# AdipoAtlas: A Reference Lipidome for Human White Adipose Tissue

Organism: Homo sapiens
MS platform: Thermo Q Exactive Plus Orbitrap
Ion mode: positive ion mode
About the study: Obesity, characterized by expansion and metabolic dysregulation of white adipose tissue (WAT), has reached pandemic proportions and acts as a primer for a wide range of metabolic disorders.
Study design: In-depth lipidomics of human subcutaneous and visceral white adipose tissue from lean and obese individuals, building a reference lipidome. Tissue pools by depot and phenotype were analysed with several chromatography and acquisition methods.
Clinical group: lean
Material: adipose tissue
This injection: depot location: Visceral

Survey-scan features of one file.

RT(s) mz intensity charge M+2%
145 555.365 6.2e5 - -
145 615.420 5.3e5 2 -
145 278.688 5.1e5 - -
145 788.537 5.0e5 - -
145 377.234 1.7e6 2 -
145 565.877 1.3e6 - -
145 183.102 9.5e5 - -
145 150.113 8.0e5 1 -
145 568.388 7.8e5 2 -
145 854.577 7.8e5 2 -
145 588.392 7.6e5 - -
145 515.367 6.7e5 2 -
147 585.289 3.0e6 - -
147 382.286 1.1e6 1 -
147 669.310 9.9e5 - -
148 152.082 8.7e5 - -
148 216.125 5.2e5 - -
148 206.104 4.8e5 - -
149 161.082 1.8e6 - -
149 570.319 1.6e6 - -
149 177.114 1.3e6 1 -
149 175.098 1.2e6 - -
149 204.125 1.1e6 - -
149 179.129 1.0e6 - -
149 206.140 9.1e5 - -
149 155.129 7.5e5 - -
149 188.093 7.2e5 - -
149 164.119 6.8e5 - -
149 231.136 6.7e5 - -
149 150.103 6.1e5 - -
149 868.592 5.5e5 - -
149 162.103 5.5e5 - -
149 229.120 5.0e5 - -
149 855.580 4.9e5 - -
149 587.388 2.8e6 2 -
150 248.222 8.4e5 - -
150 314.233 5.3e5 - -
151 413.251 1.8e6 1 -
153 323.473 6.8e5 2 -
153 384.254 6.0e5 1 -
153 430.961 5.4e5 3 -
155 278.191 1.1e6 1 -
155 323.724 5.5e5 - -
156 615.456 6.7e5 2 -
156 188.094 4.9e5 - -
156 697.362 3.7e6 1 7
156 629.315 2.0e6 1 -
156 713.336 1.0e6 1 -
156 200.093 4.9e5 - -
157 338.194 7.2e5 2 -
157 313.210 2.1e6 2 -
157 357.698 1.9e6 2 -
157 304.697 1.6e6 2 -
157 544.388 1.3e6 2 -
157 315.688 9.1e5 2 -
157 637.433 5.9e5 - -
159 212.074 2.9e6 - -
160 622.409 5.1e5 2 -
161 323.473 4.9e5 2 -
162 713.336 2.8e6 1 -
162 192.125 1.8e6 - -
162 175.098 1.5e6 1 -
162 167.093 1.4e6 - -
162 604.355 7.3e5 1 -
162 193.109 7.0e5 - -
162 233.151 6.8e5 - -
162 229.120 6.0e5 - -
162 430.961 5.7e5 3 -
162 169.145 5.6e5 - -
162 218.140 5.1e5 - -
162 323.723 4.8e5 - -
162 339.188 3.5e6 1 -
162 609.401 3.2e6 2 -
162 279.155 3.2e6 1 -
162 154.985 2.9e6 - -
162 399.247 1.4e6 2 -
162 270.279 1.4e6 1 -
162 414.337 1.3e6 1 -
162 350.269 1.2e6 1 -
162 270.204 1.2e6 - -
162 623.417 1.2e6 2 -
162 236.149 1.1e6 - -
162 302.306 9.6e5 1 -
162 360.176 8.8e5 - -
162 876.590 5.7e5 2 -
162 622.365 5.5e5 1 -
162 215.089 5.4e5 - -
162 377.144 5.2e5 - -
162 231.021 5.2e5 - -
162 636.416 4.8e5 - -
162 720.438 4.8e5 - -
163 200.093 6.0e5 - -
163 177.077 5.6e5 - -
163 183.088 5.2e5 - -
163 173.083 5.1e5 - -
163 161.082 2.1e6 1 -
163 177.114 1.5e6 - -
163 176.093 1.3e6 - -
163 204.125 1.3e6 - -
163 242.175 1.2e6 3 -
163 202.109 1.1e6 - -
163 362.759 9.9e5 2 -
163 188.093 9.4e5 - -
163 216.125 5.9e5 - -
163 162.103 5.7e5 - -
165 154.985 1.7e6 - -
165 224.115 1.2e6 - -
165 336.568 8.7e5 3 -
165 186.996 5.7e5 - -
166 384.363 2.7e6 1 -
166 480.354 7.3e5 1 -
166 292.249 7.1e5 1 -
166 485.309 5.5e5 1 -
169 156.077 9.8e5 - -
171 334.238 1.8e6 1 -
171 645.430 6.9e5 1 -
172 159.970 2.9e6 - -
172 192.113 7.8e5 - -
172 212.119 7.4e5 1 -
176 318.280 1.1e6 1 -
176 374.263 5.5e5 - -
176 645.932 4.9e5 - -
178 697.362 8.3e5 - -
179 741.389 9.0e5 - -
181 355.722 8.5e5 - -
182 741.388 1.2e6 - -
182 697.362 1.1e6 - -
182 657.367 9.7e5 - -
182 346.707 7.3e5 - -
184 657.368 1.7e6 - -
184 741.388 1.6e6 1 -
184 697.362 1.1e6 - -
184 613.341 1.0e6 - -
184 197.001 4.9e5 - -
186 355.220 2.2e6 1 -
186 736.433 3.3e6 1 9
186 452.519 2.9e6 1 -
186 405.196 2.7e6 1 -
186 692.407 2.2e6 1 6
186 657.367 2.1e6 1 -
186 613.341 2.1e6 1 -
186 741.388 2.1e6 1 10
186 629.315 1.2e6 1 -
186 697.362 1.2e6 1 -
186 154.985 4.9e5 - -
187 550.629 2.0e6 1 -
187 673.341 1.2e6 1 -
187 757.362 9.0e5 - -
187 186.996 6.0e5 - -
191 522.598 1.4e6 1 8
191 298.347 1.1e6 1 -
191 159.970 3.5e6 - -
191 158.973 2.9e6 - -
191 221.170 2.5e6 2 -
191 323.182 2.4e6 1 -
191 383.214 2.4e6 1 -
191 368.720 2.0e6 - -
191 167.093 9.4e5 - -
191 204.125 7.8e5 1 -
191 379.711 7.6e5 2 -
191 457.278 7.4e5 - -
191 327.211 6.1e5 - -
191 400.358 5.9e5 1 -
192 290.248 1.5e6 1 -
192 244.264 8.7e5 - -
192 494.567 6.9e5 1 -
192 441.333 5.9e5 1 -
194 741.388 1.8e6 - -
194 657.367 1.5e6 - -
194 302.197 1.9e6 1 -
196 151.098 2.9e6 - -
197 657.367 2.3e6 - -
197 399.412 2.2e6 1 -
197 741.389 2.0e6 - -
198 175.985 2.3e6 - -
199 405.196 2.5e6 1 -
199 736.433 2.4e6 1 -
199 657.368 1.9e6 1 -
199 741.389 1.8e6 1 -
199 673.341 1.2e6 - -
199 757.363 8.7e5 - -
199 368.426 5.3e5 - -
202 242.285 9.2e5 1 -
203 609.401 1.5e6 2 -
203 452.322 1.4e6 - -
203 201.072 9.3e5 - -
204 206.175 1.1e6 1 -
204 673.341 1.0e6 - -
204 457.278 9.8e5 - -
204 742.392 7.3e5 - -
205 151.098 2.8e6 - -
205 175.098 1.1e6 - -
205 167.093 9.2e5 - -
205 188.093 6.5e5 - -
205 166.098 5.7e5 - -
208 199.039 2.8e6 - -
209 741.389 1.3e6 1 -
209 657.367 1.3e6 - -
209 214.253 1.3e6 1 -
209 167.093 9.8e5 1 -
